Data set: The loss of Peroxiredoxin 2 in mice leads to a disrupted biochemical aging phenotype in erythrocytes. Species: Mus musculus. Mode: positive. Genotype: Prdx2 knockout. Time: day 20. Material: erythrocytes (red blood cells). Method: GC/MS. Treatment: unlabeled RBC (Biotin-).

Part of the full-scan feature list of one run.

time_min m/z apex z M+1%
13.07 106.1 7.7e4 - -
13.07 97.2 7.6e4 - -
13.07 83.1 7.4e4 - -
13.07 89.2 6.9e4 - -
13.07 135.0 6.8e4 - -
13.07 103.1 6.8e4 - -
13.07 325.1 6.3e4 - -
13.07 79.1 1.1e5 - -
13.07 85.2 1.1e5 - -
13.07 77.1 9.1e4 - -
13.07 148.2 8.9e4 - -
13.07 96.1 8.5e4 - -
13.07 65.1 8.1e4 - -
13.07 118.2 6.9e4 - -
13.08 281.2 1.7e5 - -
13.09 68.8 6.5e4 - -
13.10 146.8 2.0e5 - -
13.10 372.1 1.1e5 - -
13.10 373.2 7.8e4 - -
13.11 74.2 1.2e5 - -
13.11 71.0 9.1e4 - -
13.11 190.9 7.4e4 - -
13.12 148.1 1.2e5 - -
13.12 57.2 1.1e5 - -
13.12 167.0 1.1e5 - -
13.12 70.2 1.0e5 - -
13.12 71.7 7.2e4 - -
13.13 340.8 7.0e4 - -
13.13 280.8 1.1e5 - -
13.13 177.1 6.5e4 - -
13.14 206.4 1.5e5 - -
13.14 209.1 1.2e5 - -
13.14 341.4 6.7e4 - -
13.15 205.8 8.3e4 - -
13.15 74.2 1.2e5 - -
13.17 79.2 9.7e4 - -
13.17 282.1 9.4e4 - -
13.17 91.0 9.4e4 - -
13.17 69.0 6.5e4 - -
13.18 117.2 1.1e5 - -
13.18 232.0 8.9e4 - -
13.18 115.1 7.5e4 - -
13.18 327.2 6.3e4 - -
13.19 96.1 9.3e4 - -
13.19 134.9 7.3e4 - -
13.20 67.1 8.1e4 - -
13.20 280.7 8.0e4 - -
13.20 429.1 6.3e4 - -
13.20 93.0 9.6e4 - -
13.20 131.1 7.8e4 - -
13.21 132.2 7.8e4 - -
13.21 149.1 6.5e4 - -
13.21 146.4 9.3e4 - -
13.23 221.4 6.6e4 - -
13.23 315.1 1.4e5 1 19
13.23 101.2 8.9e4 - -
13.24 59.2 8.4e4 - -
13.24 95.1 7.2e4 - -
13.25 129.1 7.7e4 - -
13.26 96.3 6.6e4 - -
13.26 355.2 9.0e4 - -
13.27 221.1 8.7e4 - -
13.27 429.2 6.5e4 - -
13.27 205.1 7.4e4 - -
13.27 354.1 6.7e4 - -
13.28 67.0 6.2e4 - -
13.30 205.4 9.0e4 - -
13.30 206.0 8.1e4 - -
13.31 299.2 1.1e5 - -
13.31 341.2 1.1e5 - -
13.31 117.0 8.1e4 - -
13.32 177.0 8.0e4 - -
13.32 65.9 6.6e4 - -
13.33 193.2 9.3e4 - -
13.34 149.2 8.7e4 - -
13.34 55.2 8.5e4 - -
13.34 204.3 7.1e4 - -
13.36 72.6 2.9e5 - -
13.36 96.1 1.0e5 - -
13.36 92.9 8.1e4 - -
13.37 342.1 7.9e4 - -
13.37 273.3 1.9e5 - -
13.37 341.0 1.2e5 - -
13.37 133.0 1.2e5 - -
13.37 345.4 8.2e4 - -
13.37 128.1 7.8e4 - -
13.37 549.2 7.3e4 1 52
13.37 57.1 6.8e4 - -
13.37 167.2 6.7e4 - -
13.37 249.1 6.6e4 - -
13.37 156.1 2.4e5 - -
13.37 186.2 1.3e5 - -
13.37 346.2 1.3e5 1 29
13.37 274.2 1.1e5 1 23
13.37 206.0 1.0e5 - -
13.37 130.8 9.9e4 - -
13.37 55.1 9.1e4 - -
13.37 148.2 7.7e4 - -
13.37 548.3 7.5e4 - -
13.38 72.1 1.7e5 - -
13.38 132.2 1.5e5 - -
13.38 146.1 1.0e5 - -
13.38 148.0 1.0e5 - -
13.38 359.1 8.1e4 1 23
13.38 155.2 6.8e4 - -
13.38 154.2 6.6e4 - -
13.38 157.1 6.4e4 - -
13.38 115.1 6.4e4 - -
13.38 343.2 6.4e4 - -
13.40 280.7 9.4e4 - -
13.40 283.2 7.3e4 - -
13.40 325.1 6.7e4 - -
13.42 149.2 7.5e4 - -
13.44 133.1 1.3e5 - -
13.44 325.1 1.2e5 - -
13.44 129.2 7.2e4 - -
13.45 206.6 2.8e5 - -
13.45 191.0 1.2e5 - -
13.45 265.1 7.3e4 - -
13.45 145.2 6.7e4 - -
13.46 205.3 1.2e5 - -
13.46 148.1 8.5e4 - -
13.46 85.9 6.8e4 - -
13.46 67.1 6.2e4 - -
13.47 72.5 2.2e5 - -
13.47 429.1 8.7e4 - -
13.47 57.2 6.6e4 - -
13.47 342.0 7.2e4 - -
13.47 228.1 7.0e4 - -
13.48 197.2 7.4e4 - -
13.48 148.8 6.4e4 - -
13.49 148.3 7.3e4 - -
13.49 69.1 7.3e4 - -
13.49 205.6 6.3e4 - -
13.49 206.4 1.8e5 - -
13.49 146.5 1.1e5 - -
13.50 280.5 1.1e5 - -
13.50 311.9 8.0e4 - -
13.50 119.0 6.6e4 - -
13.50 96.0 9.4e4 - -
13.51 210.3 6.3e4 - -
13.52 342.3 8.1e4 - -
13.52 251.0 6.3e4 1 26
13.52 311.3 2.0e5 - -
13.52 72.3 1.3e5 - -
13.53 283.2 9.8e4 - -
13.54 133.1 1.2e5 - -
13.54 96.8 6.8e4 - -
13.54 280.6 1.1e5 - -
13.54 69.3 9.1e4 - -
13.54 221.2 8.2e4 - -
13.55 129.1 8.5e4 - -
13.55 95.2 8.9e4 - -
13.56 205.7 6.8e4 - -
13.56 70.5 7.4e4 - -
13.57 95.7 7.6e4 - -
13.57 149.1 6.5e4 - -
13.58 206.4 2.7e5 - -
13.58 133.2 6.8e4 - -
13.59 220.2 6.6e4 - -
13.60 221.2 1.4e5 1 23
13.60 133.0 1.2e5 - -
13.60 71.0 6.9e4 - -
13.60 163.0 6.5e4 - -
13.60 267.1 1.1e5 1 27
13.60 325.2 7.0e4 - -
13.60 355.1 6.8e4 1 30
13.61 311.5 1.2e5 - -
13.62 82.9 6.2e4 - -
13.62 74.3 1.2e5 - -
13.62 59.1 7.5e4 - -
13.63 57.2 6.5e4 - -
13.64 206.0 1.2e5 - -
13.64 219.1 7.0e4 - -
13.64 265.0 8.8e4 - -
13.64 93.0 7.2e4 - -
13.65 145.2 8.6e4 - -
13.65 56.9 6.9e4 - -
13.66 148.0 7.1e4 - -
13.67 295.1 6.3e4 - -
13.67 74.1 1.2e5 - -
13.67 325.1 1.2e5 - -
13.67 149.2 7.6e4 - -
13.68 193.1 1.0e5 - -
13.68 300.2 6.5e4 - -
13.68 265.1 6.4e4 - -
13.68 210.1 6.5e4 - -
13.69 96.1 9.4e4 - -
13.69 197.1 7.0e4 - -
13.69 72.1 1.1e5 - -
13.69 342.1 7.7e4 1 37
13.70 377.1 8.8e4 1 37
13.70 267.1 8.5e4 - -
13.70 315.2 8.0e4 - -
13.70 327.1 7.4e4 - -
13.71 75.2 1.9e5 - -
13.71 146.3 9.1e4 - -
13.71 221.0 1.1e5 - -
13.72 210.2 6.3e4 - -
13.72 282.1 1.5e5 - -
